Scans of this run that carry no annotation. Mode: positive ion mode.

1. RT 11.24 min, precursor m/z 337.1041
149.0257:41 164.0813:57 203.0332:36 214.8631:43 235.0807:52 244.1058:45 254.8182:45 288.8701:52 290.8398:48 294.3190:50 306.9088:38 308.8522:38 308.9006:48 309.0919:91 311.8604:62 318.8860:29 335.3068:74 337.1037:999

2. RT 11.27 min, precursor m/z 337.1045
117.9620:79 178.1295:58 216.8939:52 264.2658:42 296.9140:73 313.3271:70 329.7253:82 329.8991:52 335.2902:79 335.3107:100 337.1028:999

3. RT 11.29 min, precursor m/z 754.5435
88.0164:23 95.0499:13 137.0612:16 184.0725:26 191.0126:11 253.9797:16 278.9929:12 292.8364:11 335.1482:13 354.7497:14 435.2982:13 441.0560:12 455.1510:13 483.3026:23 500.3222:12 536.2776:18 574.7853:14 586.9058:14 613.3511:12 723.2322:13 733.1589:14 754.5452:999

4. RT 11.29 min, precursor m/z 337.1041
86.0591:117 97.0650:117 100.0770:98 103.9492:89 175.8766:150 187.1312:145 205.1938:117 244.9065:84 296.2946:52 308.8490:98 311.8430:89 312.8311:94 317.2459:56 321.3157:145 335.1870:84 335.3060:131 337.1053:999

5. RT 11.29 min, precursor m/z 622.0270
312.3284:302 313.3260:117 431.1911:158 431.2188:122 433.2456:144 445.2313:73 446.2093:121 447.2167:128 459.2193:98 460.2229:162 461.2329:412 462.2342:230 490.2051:76 505.2172:184 519.2324:134 533.2546:273 534.2561:110 561.2831:649 562.2878:499 563.2955:125 593.2733:231 622.0303:999

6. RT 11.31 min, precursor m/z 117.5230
75.9507:863 104.9376:999 112.9315:727

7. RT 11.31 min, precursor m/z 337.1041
111.1117:378 114.0857:318 125.0942:439 153.1262:439 163.1520:348 197.0350:242 198.1843:484 205.0203:227 205.8917:242 218.8596:333 237.1556:378 251.2212:212 255.8864:318 270.8466:424 279.2988:197 291.2464:287 303.3010:318 319.2066:378 321.3118:605 335.3087:999

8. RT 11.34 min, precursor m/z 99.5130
78.0036:168 88.0046:316 97.0105:999 98.0048:208

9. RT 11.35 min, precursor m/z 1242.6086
621.3071:999 622.3112:489 623.3145:121

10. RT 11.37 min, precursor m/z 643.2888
147.1199:55 163.1503:49 188.0137:97 191.9508:51 214.1167:46 223.0623:74 274.0018:53 282.8866:62 347.2801:55 360.8746:53 387.0269:39 478.6620:39 501.8010:46 517.0690:74 525.6946:60 567.6982:65 594.1733:44 596.7817:49 602.0364:44 640.4094:42 641.3615:42 643.2944:999

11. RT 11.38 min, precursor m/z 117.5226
91.9101:229 94.9452:999

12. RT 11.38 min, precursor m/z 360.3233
114.9862:70 184.8919:105 190.9039:60 217.0272:95 223.9984:56 239.9021:67 249.0647:60 262.0034:81 263.8654:70 301.0264:77 312.7828:49 328.8133:140 329.8220:77 335.8793:91 353.8226:63 360.3269:999

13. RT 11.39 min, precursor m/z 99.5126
88.0052:344 88.0235:444 94.9420:278 97.0092:999 98.0099:699

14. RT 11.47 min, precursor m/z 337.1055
81.0713:68 83.0849:62 97.1025:49 137.1183:57 169.1213:52 170.8691:46 191.9030:30 208.1312:46 217.0794:60 301.8638:43 303.2997:46 308.9034:65 321.3156:114 335.1650:60 335.2663:57 335.3018:43 337.1038:999

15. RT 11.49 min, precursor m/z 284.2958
109.0978:48 124.1193:48 163.0728:53 191.8771:43 192.8706:73 210.8828:43 215.8898:41 232.8797:45 233.9033:100 234.9011:45 235.9201:52 238.8873:50 243.8876:46 251.8908:43 256.8939:52 261.8940:123 263.8913:48 267.2572:46 279.9064:142 281.9025:98 282.2524:61 284.2975:999

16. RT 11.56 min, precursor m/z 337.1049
83.0835:72 124.0829:54 135.1257:94 139.1114:51 139.1521:78 140.1081:69 143.9617:57 217.1030:66 218.8690:66 227.1125:75 259.9012:57 268.2184:85 269.8680:51 271.9245:54 303.3029:130 314.0990:51 315.0742:51 320.7613:57 321.2677:54 330.8334:85 335.0938:85 337.1020:999

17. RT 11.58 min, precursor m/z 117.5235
76.9348:999 94.9437:949 104.9408:949 115.9616:549

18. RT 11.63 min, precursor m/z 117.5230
92.9523:730 94.9428:999 115.9591:807

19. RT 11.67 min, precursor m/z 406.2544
84.0165:117 85.0272:240 91.0408:111 97.0294:209 127.0382:152 140.9872:117 145.0494:632 146.8852:120 270.0613:130 330.1940:130 384.2329:158 384.7538:123 385.7383:626 385.9234:152 386.2421:322 386.7436:357 387.2517:177 394.7408:999 395.2482:461 395.7375:430 396.2376:123 406.2494:196

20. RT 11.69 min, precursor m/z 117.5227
94.9403:999 116.0212:714

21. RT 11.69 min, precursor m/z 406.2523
85.0281:281 87.0452:165 96.0799:116 97.0281:130 127.0364:172 145.0492:215 171.0179:127 171.9954:113 176.0107:116 182.0560:123 352.1911:165 357.8343:113 377.7332:151 384.2370:359 385.7444:728 386.2383:313 386.7365:468 387.2357:137 394.7426:999 395.2408:317 395.7404:302 406.2555:496

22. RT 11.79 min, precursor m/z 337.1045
98.0710:36 137.1328:61 178.9602:34 182.1058:34 214.8708:46 236.1257:52 250.9193:82 251.9091:40 264.1393:50 294.9049:57 303.2630:36 308.8924:34 311.8475:46 319.3154:36 321.3178:80 322.3271:42 333.6793:77 335.2227:36 337.1057:999

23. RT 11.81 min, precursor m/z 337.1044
83.0853:119 172.9868:43 217.1172:64 229.8798:32 249.8763:40 272.8720:34 275.9240:34 280.8597:34 294.1201:43 312.8601:36 334.9075:43 334.9852:36 337.1059:999

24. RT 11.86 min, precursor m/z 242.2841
162.9044:65 170.1096:79 179.9756:69 185.8875:55 186.1173:86 202.9709:79 210.8808:79 224.2095:76 226.2524:55 228.8984:55 240.2427:96 242.2875:999

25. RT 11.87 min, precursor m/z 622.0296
182.9712:54 192.9638:63 209.0094:45 243.9408:69 247.9225:54 265.9647:43 269.9349:43 282.8859:47 290.9803:45 314.9128:43 329.8225:54 391.9575:45 405.3774:47 424.7231:48 508.9910:52 540.0000:110 552.7173:45 573.3817:63 581.2510:48 595.9772:47 619.3652:113 622.0278:999

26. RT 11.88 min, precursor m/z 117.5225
76.9347:999 94.9483:695

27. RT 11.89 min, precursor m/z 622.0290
105.8980:53 158.9663:78 204.9695:41 209.1197:44 225.9270:64 228.9110:46 229.0586:51 261.0771:41 266.9371:62 267.9372:46 311.9486:46 327.1419:51 331.9563:44 351.9545:57 371.9704:46 392.7395:57 407.7839:44 451.9213:42 475.9796:48 477.9898:53 540.0071:115 622.0286:999

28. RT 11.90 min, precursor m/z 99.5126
83.0832:205 88.0087:385 97.0103:999 98.0069:590

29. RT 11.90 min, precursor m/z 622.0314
125.9919:38 184.8898:34 212.9340:31 229.9591:34 273.1033:33 284.8118:73 289.9417:46 291.9435:37 329.9723:41 353.2794:38 371.1492:34 372.9619:41 421.1379:34 461.2246:37 518.6126:35 545.8551:35 570.0405:35 574.6408:37 602.3089:45 613.9888:53 619.3715:57 622.0289:999

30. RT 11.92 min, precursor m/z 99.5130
88.0034:101 94.9447:121 97.0106:999 98.0064:97

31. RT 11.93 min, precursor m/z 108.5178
86.4321:203 86.4660:288 86.5065:542 86.6419:389 95.5112:406 98.0159:999 106.0159:474 108.5177:474

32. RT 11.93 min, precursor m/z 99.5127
88.1132:188 96.9521:188 97.0112:735 99.5136:999

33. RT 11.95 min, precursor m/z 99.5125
88.0041:446 97.0113:999

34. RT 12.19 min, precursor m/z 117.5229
80.9398:842 94.9444:999 106.9666:562 112.9529:842

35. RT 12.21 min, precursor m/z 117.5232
82.9946:999

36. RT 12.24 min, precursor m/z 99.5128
88.0047:357 89.0010:149 97.0127:999

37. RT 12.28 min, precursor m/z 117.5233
93.9465:999

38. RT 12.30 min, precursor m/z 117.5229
74.9367:709 76.9337:967 95.9457:580 107.0211:999 115.9530:612

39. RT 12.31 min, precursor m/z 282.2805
84.0895:87 90.9693:74 97.1037:110 107.0869:87 116.9647:87 135.1269:100 143.0923:87 181.1566:84 198.1837:70 210.8837:210 220.8659:77 228.8991:174 233.9026:134 235.8759:97 237.0651:77 238.8775:100 240.2608:134 251.9132:84 258.8974:87 261.8327:80 261.8973:227 282.2769:999

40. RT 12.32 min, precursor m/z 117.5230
76.9341:999 112.9529:577 115.5246:555

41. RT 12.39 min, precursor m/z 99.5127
76.9312:143 88.0047:451 89.0036:218 97.0079:999 97.0442:120 97.0913:120 97.1075:105 97.9900:180

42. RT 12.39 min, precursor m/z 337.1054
169.0342:84 186.8822:54 218.8682:33 220.0750:56 226.8793:44 241.8745:37 251.9110:42 279.0348:70 290.8899:47 291.0432:47 310.1885:47 311.8135:80 334.8959:40 337.1021:999

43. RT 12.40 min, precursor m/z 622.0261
140.9694:53 188.0459:57 190.9030:112 212.9169:55 227.9261:51 243.9366:61 280.8973:55 284.8173:53 308.8958:61 313.2762:72 331.9547:68 415.9822:63 451.3766:53 455.9895:65 475.9845:53 539.6777:57 539.9976:163 554.6052:53 555.6807:68 558.0079:82 579.7460:59 622.0292:999

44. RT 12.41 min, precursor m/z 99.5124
74.9383:201 83.0849:189 88.0066:113 89.0022:126 97.0092:999 98.0030:214

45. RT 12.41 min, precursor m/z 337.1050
90.9781:96 125.1356:74 137.0741:77 150.1000:51 190.8996:90 201.7672:93 204.8866:80 208.0816:51 212.2030:67 225.9162:67 245.1891:96 252.8736:64 262.2242:77 293.1399:90 294.7953:67 297.3134:64 321.3198:67 322.1250:58 326.9109:48 329.8733:58 335.2416:58 337.1033:999

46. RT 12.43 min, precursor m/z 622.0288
87.0409:73 208.9140:53 268.8154:53 277.0190:58 283.1798:71 284.8242:85 344.0242:51 351.9424:93 393.9369:56 415.8044:71 434.2260:67 450.9964:69 453.3662:51 454.3868:51 455.9818:129 495.4021:73 505.8529:78 540.0038:187 590.9744:56 618.4587:56 620.4304:53 622.0265:999

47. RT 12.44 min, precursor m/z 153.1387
84.0425:50 85.0737:41 109.0196:67 112.0507:72 125.0972:117 135.0617:72 137.1056:48 153.1372:999

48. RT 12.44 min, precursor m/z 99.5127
82.0641:114 87.0074:164 89.0031:174 97.0092:999 97.0817:149 98.0099:194

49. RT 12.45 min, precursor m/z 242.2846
90.9793:124 98.0172:120 116.9720:144 132.9659:120 142.9409:140 163.0075:89 174.1044:109 174.1234:109 175.0139:148 179.9790:198 183.0831:109 184.8935:113 185.7965:93 197.1005:89 198.9992:109 199.2263:70 203.0001:109 213.0627:105 225.1383:58 238.8783:117 242.2820:999

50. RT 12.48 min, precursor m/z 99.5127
76.9345:348 88.0017:999 96.9891:469 97.0107:772 98.0099:590

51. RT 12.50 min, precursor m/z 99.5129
78.9989:163 88.0029:170 96.9791:198 97.0087:999 98.0063:198

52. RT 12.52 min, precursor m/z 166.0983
109.0737:60 119.9538:60 124.0887:195 125.0831:113 148.0570:79 149.0813:72 166.0994:999

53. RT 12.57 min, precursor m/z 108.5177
96.0119:411 98.9490:294 99.5126:984 104.5191:573 106.5134:411 108.5207:999

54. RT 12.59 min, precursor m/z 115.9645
74.9376:118 115.9624:999

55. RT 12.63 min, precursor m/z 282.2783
83.0870:199 86.0626:121 111.1177:141 114.0924:145 116.9715:175 139.1156:165 153.1610:131 179.1073:141 189.8760:145 210.1124:136 210.8799:155 215.8923:218 228.8974:369 237.9205:126 238.8810:170 240.2645:325 241.2105:136 256.1218:116 259.8983:233 261.8924:936 279.8971:306 282.2759:999

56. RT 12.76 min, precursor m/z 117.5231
76.0402:552 76.9363:999 93.9603:526 94.9372:421 95.9515:526 103.8631:605

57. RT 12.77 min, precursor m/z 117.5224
76.9322:999 93.9492:749 95.9433:624 112.9512:749

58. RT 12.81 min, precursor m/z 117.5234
74.9394:999 92.9480:588 100.0389:558

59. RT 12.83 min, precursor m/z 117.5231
75.0535:787 76.9324:484 94.0504:545 94.9450:666 112.9587:999

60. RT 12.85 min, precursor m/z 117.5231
76.9334:999

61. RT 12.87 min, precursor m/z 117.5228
74.9419:908 94.9425:999 102.9600:863 103.9565:999

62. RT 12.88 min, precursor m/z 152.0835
110.0652:184 111.0683:394 111.0912:210 125.1028:219 137.0957:184 152.0814:999

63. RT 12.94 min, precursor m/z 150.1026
80.9456:129 110.0622:124 120.9635:134 124.0920:143 133.0784:138 150.0993:999

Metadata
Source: Citrus sinensis
Mass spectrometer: maXis 4G
Study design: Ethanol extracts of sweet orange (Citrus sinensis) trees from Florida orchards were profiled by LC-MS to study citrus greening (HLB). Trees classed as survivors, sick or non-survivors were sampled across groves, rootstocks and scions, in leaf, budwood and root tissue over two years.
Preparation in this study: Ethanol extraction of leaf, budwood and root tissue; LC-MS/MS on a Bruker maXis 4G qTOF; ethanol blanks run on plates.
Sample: health: Sick; setting: orchard grove; genotype: rootstock 897 (Cleo x Flying Dragon Trifoliate); disease rating: 4; extract: ethanol; strain: Ruby Red scion; material: Budwood
Title: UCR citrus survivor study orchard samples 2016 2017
